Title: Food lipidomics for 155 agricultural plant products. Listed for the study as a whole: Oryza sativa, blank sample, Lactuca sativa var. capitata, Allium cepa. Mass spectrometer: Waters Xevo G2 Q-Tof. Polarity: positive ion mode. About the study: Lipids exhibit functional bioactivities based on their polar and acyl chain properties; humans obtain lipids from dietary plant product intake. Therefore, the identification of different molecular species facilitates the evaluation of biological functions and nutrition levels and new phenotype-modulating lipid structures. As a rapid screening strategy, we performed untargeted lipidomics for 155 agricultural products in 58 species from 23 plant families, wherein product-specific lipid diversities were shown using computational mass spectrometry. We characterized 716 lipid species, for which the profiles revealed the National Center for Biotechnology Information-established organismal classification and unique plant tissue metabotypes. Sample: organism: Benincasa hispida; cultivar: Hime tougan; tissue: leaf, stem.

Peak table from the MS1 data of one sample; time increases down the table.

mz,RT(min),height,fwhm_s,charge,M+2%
427.779,2.85,4.2e2,11,-,-
780.520,2.87,9.1e2,10,-,-
433.293,2.90,9.5e2,7,-,-
566.378,2.90,7.0e2,6,-,-
423.784,2.90,6.8e2,6,-,-
175.148,2.90,5.8e2,9,-,-
880.549,2.90,5.3e2,9,-,-
353.289,2.90,4.7e2,9,-,-
184.074,2.92,1.6e3,22,-,-
432.795,2.92,1.0e3,7,-,-
432.776,2.92,7.0e2,10,-,-
279.156,2.92,5.0e2,7,-,-
155.109,2.92,3.3e2,10,-,-
170.130,2.94,8.5e2,53,-,-
972.631,2.94,3.3e2,5,-,-
171.153,2.95,6.0e2,6,-,-
569.425,2.95,5.7e2,5,-,-
846.483,2.95,4.2e2,4,-,-
818.547,2.95,3.6e2,4,-,-
838.562,2.97,1.4e3,5,-,-
359.313,2.97,9.8e2,3,-,-
776.509,2.97,9.8e2,8,-,-
867.590,2.97,9.2e2,3,-,-
853.593,2.97,7.2e2,5,-,-
427.798,2.97,4.5e2,6,-,-
894.585,2.97,4.4e2,3,-,-
789.508,2.98,1.5e3,5,-,-
790.535,2.98,7.9e2,6,-,-
866.593,2.98,7.5e2,8,-,-
815.532,2.98,7.1e2,7,-,-
794.525,2.98,7.0e2,18,-,-
380.269,2.98,6.8e2,5,-,-
420.287,2.98,5.7e2,7,-,-
361.250,2.98,4.8e2,6,-,-
128.107,2.98,4.3e2,19,-,-
770.497,3.00,6.9e2,4,-,-
797.550,3.00,6.8e2,10,-,-
190.959,3.00,6.5e2,21,-,-
811.489,3.00,6.5e2,5,1,-
779.539,3.00,6.3e2,5,1,-
796.556,3.00,6.3e2,12,-,-
828.558,3.00,4.3e2,5,-,-
837.587,3.00,3.7e2,4,-,-
199.164,3.00,3.3e2,7,-,-
628.461,3.01,4.0e2,5,-,-
420.785,3.02,1.0e3,4,-,-
421.804,3.02,8.6e2,5,-,-
712.480,3.02,4.2e2,13,-,-
427.352,3.03,8.9e2,4,-,-
429.798,3.03,7.9e2,11,-,-
433.286,3.03,7.3e2,3,-,-
779.504,3.03,5.8e2,7,-,-
714.502,3.03,5.3e2,7,-,-
411.278,3.03,4.4e2,8,-,-
151.123,3.03,3.4e2,8,-,-
434.304,3.04,1.0e3,9,-,-
429.783,3.04,6.0e2,13,-,-
790.493,3.04,4.8e2,8,-,-
491.358,3.07,7.3e2,4,-,-
566.391,3.07,5.1e2,12,-,-
800.548,3.07,4.6e2,5,-,-
770.536,3.10,8.4e2,16,-,-
449.334,3.14,1.3e3,8,-,-
413.267,3.14,6.9e2,10,-,-
549.406,3.14,6.2e2,11,-,-
437.342,3.14,6.1e2,6,-,-
755.523,3.17,1.1e3,9,1,-
811.575,3.17,7.4e2,9,1,-
565.395,3.17,5.0e2,14,-,-
171.151,3.19,6.1e2,9,-,-
791.537,3.19,5.7e2,9,-,-
800.577,3.19,4.8e2,49,-,-
199.169,3.19,3.9e2,13,-,-
798.567,3.23,1.5e3,29,-,-
829.603,3.23,1.1e3,9,-,-
796.532,3.23,1.1e3,7,-,-
142.027,3.23,9.0e2,7,-,-
1317.330,3.23,8.4e2,18,-,-
149.931,3.23,8.2e2,16,-,-
770.524,3.23,7.1e2,11,1,-
1317.123,3.23,6.4e2,18,-,-
1314.119,3.26,1.4e3,9,-,-
661.538,3.26,1.2e3,7,-,-
1317.539,3.26,9.6e2,13,-,-
351.263,3.26,8.5e2,8,-,-
812.569,3.26,6.5e2,8,-,-
780.518,3.26,6.1e2,16,-,-
1317.277,3.26,3.5e2,13,-,-
1313.916,3.29,8.5e2,14,-,-
139.118,3.29,5.5e2,8,-,-
792.547,3.29,4.8e2,13,-,-
842.555,3.29,4.3e2,7,-,-
927.572,3.30,1.3e3,6,-,-
811.555,3.30,9.0e2,8,-,-
1317.936,3.30,7.2e2,12,-,-
219.173,3.30,4.0e2,13,-,-
171.137,3.30,3.5e2,13,-,-
412.790,3.31,1.4e3,2,2,-
1317.723,3.31,9.0e2,14,-,-
824.611,3.31,7.6e2,8,-,-
114.091,3.31,5.1e2,4,-,-
803.565,3.31,4.4e2,4,-,-
794.524,3.31,3.6e2,16,-,-
1097.773,3.31,3.2e2,20,3,-
334.765,3.31,3.2e2,12,-,-
772.554,3.32,1.4e3,21,-,-
1314.323,3.32,1.3e3,7,-,-
816.571,3.32,8.9e2,11,1,-
169.132,3.32,7.4e2,63,-,-
1095.924,3.32,7.1e2,2,-,-
1313.717,3.32,7.0e2,8,-,-
794.547,3.32,6.2e2,8,-,-
1095.774,3.32,6.0e2,14,-,-
1314.926,3.32,4.2e2,12,-,-
690.519,3.32,3.6e2,9,-,-
830.580,3.32,3.5e2,8,-,-
1098.283,3.32,7.6e2,6,-,-
335.261,3.32,6.9e2,4,-,-
411.783,3.32,4.3e2,7,-,-
775.564,3.32,4.0e2,3,-,-
1095.256,3.33,1.4e3,4,-,-
720.496,3.33,6.4e2,4,-,-
836.550,3.33,5.7e2,3,-,-
848.531,3.33,4.9e2,9,-,-
171.150,3.33,4.7e2,23,-,-
750.510,3.34,1.3e3,10,-,-
1095.597,3.34,1.0e3,12,-,-
599.415,3.34,8.6e2,7,-,-
371.318,3.34,5.5e2,9,-,-
714.492,3.34,4.1e2,18,-,-
321.313,3.36,1.7e3,6,-,-
756.537,3.36,8.4e2,9,-,-
799.569,3.36,7.8e2,21,-,-
1095.110,3.36,7.2e2,7,-,-
816.530,3.36,5.1e2,6,-,-
431.808,3.36,4.7e2,5,-,-
878.629,3.36,4.0e2,5,-,-
824.582,3.40,1.3e3,6,-,-
322.267,3.40,9.6e2,14,-,-
789.513,3.40,9.0e2,10,-,-
691.521,3.40,8.2e2,10,-,-
147.935,3.40,6.8e2,15,-,-
688.503,3.40,6.8e2,12,-,-
689.476,3.40,5.4e2,14,-,-
128.107,3.43,4.8e2,12,-,-
333.256,3.49,1.8e3,10,-,-
431.327,3.49,1.5e3,10,-,-
149.932,3.49,7.2e2,21,-,-
854.620,3.52,1.0e3,17,-,-
851.390,3.60,1.5e3,11,-,-
820.575,3.64,1.7e3,16,1,-
821.543,3.64,9.0e2,11,-,-
411.786,3.67,1.5e3,20,-,-
1507.048,3.67,1.4e3,15,-,-
796.548,3.67,7.6e2,17,-,-
798.569,3.67,7.3e2,23,-,-
188.958,3.71,8.8e2,26,-,-
147.932,3.71,7.9e2,30,-,-
427.374,3.85,1.4e3,13,-,-
774.564,3.85,1.1e3,19,-,-
1520.016,3.85,6.3e2,22,-,-
1450.004,3.89,1.6e3,11,-,-
425.797,3.92,1.4e3,8,-,-
850.595,3.92,1.3e3,28,-,-
149.932,3.92,8.0e2,54,-,-
908.633,3.96,1.4e3,15,-,-
1562.097,4.03,1.8e3,15,-,-
1528.121,4.14,1.7e3,17,-,-
763.586,4.18,1.6e3,11,-,-
1531.103,4.18,9.9e2,15,-,-
1486.102,4.18,7.9e2,13,-,-
758.083,4.18,7.3e2,6,-,-
680.517,4.21,1.6e3,8,-,-
1505.108,4.21,5.6e2,13,-,-
1546.133,4.25,1.8e3,13,-,-
1458.058,4.29,1.5e3,13,-,-
689.510,4.29,1.2e3,26,-,-
786.452,4.29,7.7e2,11,-,-
712.480,4.29,5.0e2,22,-,-
1525.115,4.32,3.5e2,19,-,-
715.523,4.36,1.4e3,15,-,-
391.282,4.36,7.1e2,32,-,-
1529.110,4.39,7.7e2,19,-,-
784.255,4.39,4.6e2,10,-,-
337.276,4.43,1.1e3,15,-,-
815.601,4.43,6.6e2,17,-,-
149.027,4.43,4.7e2,19,-,-
840.629,4.50,1.2e3,17,-,-
879.667,4.50,8.3e2,10,-,-
896.671,4.54,1.8e3,10,1,-
923.501,4.54,1.4e3,8,-,-
715.501,4.57,4.5e2,10,-,-
968.587,4.57,3.1e2,14,-,-
967.555,4.60,1.4e3,12,-,-
748.583,4.60,1.3e3,10,-,-
802.654,4.60,6.2e2,14,-,-
1532.153,4.63,1.6e3,12,-,-
747.560,4.63,1.5e3,12,-,-
818.628,4.63,6.3e2,16,-,-
788.472,4.63,4.0e2,13,-,-
